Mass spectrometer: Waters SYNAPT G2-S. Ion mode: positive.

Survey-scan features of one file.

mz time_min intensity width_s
82.998 0.31 2.2e2 9
157.043 0.31 2.6e2 3
140.002 0.33 1.8e2 3
365.105 0.33 1.1e2 5
159.060 0.34 1.3e2 4
170.091 0.34 6.3e1 3
132.103 0.36 1.1e2 4
105.035 0.36 5.9e1 6
170.098 0.37 8.3e1 3
768.126 0.38 2.7e2 2
84.997 0.38 1.7e2 1
170.127 0.39 1.0e2 6
177.128 0.40 1.6e2 4
199.179 0.40 9.3e1 2
161.096 0.41 1.8e2 4
170.130 0.41 1.1e2 5
159.059 0.41 9.5e1 5
429.035 0.41 1.3e2 4
450.019 0.41 1.1e2 8
195.123 0.41 9.2e1 9
769.127 0.41 8.4e1 5
301.074 0.41 4.5e1 5
112.051 0.42 9.7e1 3
187.125 0.43 1.4e2 8
281.098 0.43 9.3e1 4
384.566 0.46 2.9e2 3
768.116 0.48 1.8e2 4
170.095 0.49 9.4e1 5
197.129 0.50 2.0e2 8
100.113 0.50 9.9e1 3
139.048 0.50 9.4e1 2
161.097 0.51 2.0e2 4
171.150 0.52 3.1e2 7
177.128 0.52 2.2e2 7
99.980 0.52 1.4e2 3
508.002 0.52 1.4e2 3
84.996 0.52 1.0e2 2
179.106 0.53 7.5e1 3
170.129 0.54 2.1e2 2
429.043 0.55 2.7e2 2
261.126 0.56 1.4e2 5
341.095 0.57 9.4e1 3
132.103 0.58 1.5e2 4
122.061 0.58 9.3e1 2
121.040 0.58 7.3e1 3
769.120 0.61 1.1e2 4
171.152 0.61 2.4e2 2
159.115 0.61 5.8e1 3
170.128 0.61 1.4e2 3
164.129 0.61 1.2e2 4
790.112 0.62 7.0e1 1
508.003 0.62 1.4e2 4
125.029 0.62 1.1e2 4
197.129 0.63 2.0e2 4
768.116 0.67 1.7e2 4
170.129 0.68 2.4e2 2
759.234 0.68 1.0e2 5
136.932 0.69 2.2e2 6
125.026 0.69 1.2e2 3
149.024 0.69 2.7e2 2
140.002 0.69 1.9e2 3
162.099 0.70 5.9e1 2
156.078 0.70 1.9e2 5
177.129 0.70 1.1e2 8
219.057 0.70 1.9e2 5
139.051 0.70 1.4e2 2
429.041 0.71 6.6e1 5
171.150 0.72 3.4e2 4
170.096 0.73 1.4e2 1
768.125 0.73 1.8e2 4
183.114 0.75 2.8e2 6
111.092 0.75 2.3e2 1
199.181 0.75 1.2e2 3
128.954 0.75 2.1e2 5
149.024 0.75 3.1e2 2
413.268 0.75 7.8e1 3
142.036 0.76 1.7e2 1
222.112 0.76 1.4e2 3
170.097 0.78 1.1e2 4
139.053 0.78 2.2e2 3
228.233 0.79 9.7e1 3
768.127 0.80 1.0e2 2
175.054 0.81 1.3e2 3
508.000 0.81 1.0e2 2
384.565 0.81 2.0e2 7
140.094 0.81 1.1e2 3
136.932 0.82 8.6e1 4
219.057 0.83 1.4e2 5
413.267 0.83 1.3e2 4
161.097 0.84 1.4e2 7
365.107 0.84 1.6e2 6
256.965 0.88 1.5e2 7
429.037 0.88 2.2e2 3
171.148 0.89 3.6e2 5
125.027 0.89 1.5e2 10
261.127 0.90 1.8e2 5
508.002 0.90 2.4e2 1
183.116 0.91 2.0e2 2
177.128 0.91 1.6e2 6
140.002 0.91 1.9e2 7
